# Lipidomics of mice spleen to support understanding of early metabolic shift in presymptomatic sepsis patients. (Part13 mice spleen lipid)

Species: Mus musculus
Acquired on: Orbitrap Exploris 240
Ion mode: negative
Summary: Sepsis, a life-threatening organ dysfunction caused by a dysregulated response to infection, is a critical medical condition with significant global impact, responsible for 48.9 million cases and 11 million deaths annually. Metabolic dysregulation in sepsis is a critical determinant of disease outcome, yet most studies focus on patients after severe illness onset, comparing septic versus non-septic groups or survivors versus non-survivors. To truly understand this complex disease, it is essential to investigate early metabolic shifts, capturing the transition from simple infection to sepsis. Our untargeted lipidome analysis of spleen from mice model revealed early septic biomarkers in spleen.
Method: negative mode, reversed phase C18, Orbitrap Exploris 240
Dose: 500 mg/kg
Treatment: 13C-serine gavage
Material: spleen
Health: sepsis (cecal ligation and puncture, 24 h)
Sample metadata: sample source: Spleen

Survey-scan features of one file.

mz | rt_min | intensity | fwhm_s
1225.227 | 14.83 | 5.7e5 | 5
1301.245 | 14.83 | 5.3e5 | 9
1223.227 | 14.83 | 3.7e5 | 5
1097.201 | 14.84 | 1.1e6 | 7
1416.223 | 14.84 | 7.4e5 | 3
1286.194 | 14.84 | 4.7e5 | 10
1405.327 | 14.84 | 4.6e5 | 3
1414.226 | 14.84 | 4.5e5 | 3
1312.206 | 14.84 | 4.2e5 | 9
1283.194 | 14.84 | 3.9e5 | 5
1406.193 | 14.84 | 3.5e5 | 3
1424.251 | 14.84 | 3.0e5 | 3
1405.204 | 14.84 | 1.7e5 | 3
1296.223 | 14.84 | 1.7e5 | 6
371.900 | 14.84 | 1.6e5 | 10
1255.235 | 14.84 | 1.6e5 | 3
875.145 | 14.85 | 3.5e5 | 6
803.105 | 14.85 | 2.8e5 | 7
1087.128 | 14.86 | 6.1e5 | 6
1025.161 | 14.86 | 5.0e5 | 7
1027.161 | 14.86 | 4.3e5 | 8
1371.148 | 14.86 | 3.5e5 | 5
1089.126 | 14.86 | 2.5e5 | 6
1441.191 | 14.87 | 6.4e5 | 21
224.027 | 14.88 | 1.4e6 | 3
297.047 | 14.88 | 1.3e6 | 3
225.025 | 14.88 | 1.1e6 | 3
1248.306 | 14.88 | 4.3e5 | 3
240.059 | 14.88 | 3.2e5 | 4
298.046 | 14.88 | 3.1e5 | 3
1254.218 | 14.88 | 2.9e5 | 7
241.056 | 14.88 | 2.6e5 | 4
1488.289 | 14.88 | 2.4e5 | 8
951.234 | 14.88 | 2.2e5 | 4
1026.251 | 14.88 | 2.0e5 | 3
299.044 | 14.88 | 1.9e5 | 3
1025.249 | 14.88 | 1.8e5 | 3
1487.290 | 14.89 | 1.6e5 | 7
1337.268 | 14.90 | 1.4e6 | 16
1439.193 | 14.90 | 3.7e5 | 22
684.606 | 14.92 | 6.5e5 | 5
1440.192 | 14.92 | 5.4e5 | 22
711.625 | 14.92 | 3.2e5 | 4
1453.261 | 14.95 | 2.9e5 | 9
1374.245 | 14.95 | 1.7e5 | 5
1455.259 | 14.95 | 1.5e5 | 9
1174.290 | 14.96 | 3.2e5 | 7
1176.288 | 14.96 | 2.0e5 | 8
1301.244 | 14.97 | 3.0e5 | 5
461.116 | 14.97 | 2.7e5 | 5
1226.226 | 14.97 | 2.1e5 | 5
1451.262 | 14.97 | 1.9e5 | 9
1241.277 | 14.97 | 1.9e5 | 5
1165.259 | 14.97 | 1.7e5 | 5
1435.213 | 14.97 | 1.7e5 | 8
219.845 | 14.97 | 1.5e5 | 7
1099.201 | 14.98 | 6.3e5 | 4
1381.222 | 14.99 | 2.2e5 | 38
1372.198 | 14.99 | 2.1e5 | 3
743.139 | 15.07 | 7.9e5 | 8
965.194 | 15.07 | 1.8e5 | 15
1025.251 | 15.07 | 1.8e5 | 4
241.056 | 15.07 | 1.7e5 | 4
696.651 | 15.07 | 1.6e5 | 4
313.078 | 15.08 | 1.2e6 | 3
224.027 | 15.08 | 9.1e5 | 3
297.047 | 15.08 | 7.8e5 | 3
225.025 | 15.08 | 7.6e5 | 3
1278.301 | 15.08 | 3.9e5 | 11
1277.301 | 15.08 | 3.0e5 | 12
240.059 | 15.08 | 2.3e5 | 3
1322.330 | 15.08 | 1.9e5 | 4
298.047 | 15.08 | 1.8e5 | 3
1491.284 | 15.08 | 1.7e5 | 15
1487.288 | 15.08 | 1.7e5 | 14
1421.949 | 15.17 | 7.8e5 | 5
1471.961 | 15.17 | 5.8e5 | 7
1443.932 | 15.17 | 2.1e5 | 5
219.845 | 15.21 | 2.3e5 | 7
261.892 | 15.21 | 1.9e5 | 7
221.842 | 15.21 | 1.7e5 | 7
1469.946 | 15.23 | 7.0e5 | 4
1025.162 | 15.25 | 2.6e5 | 5
240.058 | 15.25 | 1.6e5 | 4
239.060 | 15.26 | 1.1e6 | 4
313.078 | 15.26 | 7.0e5 | 4
224.027 | 15.26 | 6.3e5 | 3
225.025 | 15.26 | 5.3e5 | 3
297.047 | 15.26 | 5.0e5 | 3
1473.980 | 15.29 | 5.5e5 | 5
219.845 | 15.35 | 1.6e5 | 7
1423.964 | 15.41 | 4.5e5 | 5
239.060 | 15.43 | 7.9e5 | 4
313.078 | 15.43 | 5.2e5 | 4
224.027 | 15.43 | 4.1e5 | 3
297.047 | 15.43 | 3.5e5 | 4
225.025 | 15.43 | 2.8e5 | 4
1471.962 | 15.45 | 4.9e5 | 5
1475.995 | 15.49 | 7.2e5 | 5
219.845 | 15.53 | 1.6e5 | 7
224.027 | 15.58 | 2.2e5 | 3
297.047 | 15.58 | 2.2e5 | 3
225.025 | 15.58 | 1.5e5 | 3
313.078 | 15.59 | 2.9e5 | 5
1425.980 | 15.66 | 1.9e5 | 5
1451.995 | 15.67 | 9.2e5 | 5
1473.978 | 15.67 | 2.7e5 | 5
1478.011 | 15.70 | 4.4e5 | 5
223.028 | 15.74 | 1.0e6 | 4
223.028 | 15.87 | 7.2e5 | 4
1454.011 | 15.89 | 2.2e5 | 5
223.028 | 16.01 | 5.0e5 | 4
219.845 | 16.42 | 1.7e5 | 75
1053.884 | 16.53 | 1.8e5 | 3
502.138 | 16.70 | 1.6e5 | 266
261.892 | 19.22 | 2.1e5 | 283
333.938 | 20.03 | 2.4e5 | 173
537.901 | 20.57 | 1.6e5 | 93
238.932 | 20.60 | 3.0e5 | 237
306.919 | 20.62 | 3.7e5 | 212
401.925 | 20.74 | 1.8e5 | 177
265.951 | 20.84 | 2.0e5 | 177
469.913 | 20.87 | 1.5e5 | 110
231.932 | 20.89 | 2.1e5 | 217
367.906 | 20.95 | 2.3e5 | 146
374.906 | 20.98 | 2.8e5 | 108
510.881 | 20.98 | 2.7e5 | 83
646.856 | 20.98 | 2.3e5 | 12
503.881 | 20.98 | 1.6e5 | 13
578.869 | 20.99 | 2.9e5 | 65
442.894 | 20.99 | 2.8e5 | 77
714.843 | 20.99 | 2.2e5 | 7
343.995 | 20.99 | 2.2e5 | 16
439.888 | 21.01 | 3.5e5 | 7
643.850 | 21.01 | 2.6e5 | 5
215.868 | 21.01 | 2.2e5 | 7
782.830 | 21.01 | 1.8e5 | 7
575.863 | 21.01 | 1.7e5 | 7
235.926 | 21.02 | 9.3e5 | 10
371.901 | 21.02 | 5.0e5 | 7
507.876 | 21.02 | 2.5e5 | 7
711.837 | 21.02 | 2.3e5 | 6
779.824 | 21.02 | 2.0e5 | 7
838.852 | 21.02 | 1.9e5 | 5
990.803 | 21.02 | 1.6e5 | 5
452.922 | 21.03 | 1.4e6 | 7
520.910 | 21.03 | 1.3e6 | 7
588.897 | 21.03 | 1.3e6 | 7
384.935 | 21.03 | 1.2e6 | 7
656.885 | 21.03 | 7.8e5 | 6
724.872 | 21.03 | 6.8e5 | 6
672.858 | 21.03 | 5.0e5 | 5
604.871 | 21.03 | 4.6e5 | 6
792.859 | 21.03 | 4.4e5 | 6
430.928 | 21.03 | 4.1e5 | 8
566.903 | 21.03 | 4.0e5 | 6
536.884 | 21.03 | 3.8e5 | 7
634.890 | 21.03 | 3.6e5 | 6
740.846 | 21.03 | 3.5e5 | 6
498.916 | 21.03 | 3.4e5 | 7
468.896 | 21.03 | 3.3e5 | 6
860.848 | 21.03 | 3.3e5 | 5
808.833 | 21.03 | 3.1e5 | 5
922.816 | 21.03 | 2.8e5 | 5
876.821 | 21.03 | 2.5e5 | 5
770.864 | 21.03 | 2.3e5 | 5
944.807 | 21.03 | 1.8e5 | 5
928.835 | 21.03 | 1.8e5 | 6
400.909 | 21.03 | 1.7e5 | 5
362.941 | 21.04 | 1.2e6 | 7
202.079 | 21.04 | 1.0e6 | 7
294.953 | 21.04 | 8.0e5 | 8
514.893 | 21.04 | 4.8e5 | 8
718.854 | 21.04 | 4.7e5 | 6
650.867 | 21.04 | 4.6e5 | 6
203.087 | 21.04 | 3.7e5 | 7
786.841 | 21.04 | 3.4e5 | 5
854.829 | 21.04 | 2.7e5 | 6
702.877 | 21.04 | 2.6e5 | 7
226.966 | 21.05 | 9.7e5 | 11
378.918 | 21.05 | 7.4e5 | 11
582.880 | 21.05 | 5.0e5 | 7
446.905 | 21.05 | 4.0e5 | 9
802.816 | 21.05 | 2.0e5 | 6
734.829 | 21.05 | 1.9e5 | 7
628.873 | 21.05 | 1.7e5 | 9
254.917 | 21.06 | 1.7e5 | 9
598.854 | 21.06 | 1.5e5 | 10
310.931 | 21.08 | 3.7e5 | 17
712.837 | 21.08 | 1.6e5 | 12
215.868 | 21.12 | 6.6e5 | 3
239.949 | 21.12 | 6.0e5 | 3
217.865 | 21.12 | 4.5e5 | 3
229.920 | 21.12 | 3.8e5 | 3
231.917 | 21.12 | 2.7e5 | 3
420.841 | 21.12 | 2.4e5 | 4
241.946 | 21.12 | 1.8e5 | 3
352.853 | 21.12 | 1.6e5 | 5
644.850 | 21.15 | 1.5e5 | 15
576.863 | 21.17 | 1.9e5 | 17
508.876 | 21.28 | 2.2e5 | 25
249.978 | 21.33 | 1.4e6 | 3
235.926 | 21.33 | 1.0e6 | 3
239.949 | 21.33 | 8.6e5 | 3
225.897 | 21.33 | 7.9e5 | 3
352.853 | 21.33 | 4.8e5 | 3
205.988 | 21.33 | 2.8e5 | 3
241.946 | 21.33 | 2.8e5 | 3
420.841 | 21.33 | 2.1e5 | 3
235.926 | 21.38 | 1.1e6 | 3
249.978 | 21.38 | 1.1e6 | 3
225.897 | 21.38 | 9.5e5 | 3
215.868 | 21.38 | 8.7e5 | 3
239.949 | 21.38 | 7.4e5 | 3
217.865 | 21.38 | 5.2e5 | 13
229.920 | 21.38 | 3.6e5 | 6
231.917 | 21.38 | 2.5e5 | 3
227.894 | 21.38 | 2.5e5 | 3
241.946 | 21.38 | 2.5e5 | 3
352.853 | 21.38 | 2.4e5 | 2
205.988 | 21.38 | 2.0e5 | 3
225.897 | 21.56 | 9.4e5 | 3
239.949 | 21.56 | 7.5e5 | 3
352.853 | 21.56 | 4.7e5 | 3
205.988 | 21.56 | 3.4e5 | 3
227.894 | 21.56 | 3.2e5 | 3
241.946 | 21.56 | 2.5e5 | 3
352.853 | 21.61 | 1.5e5 | 3
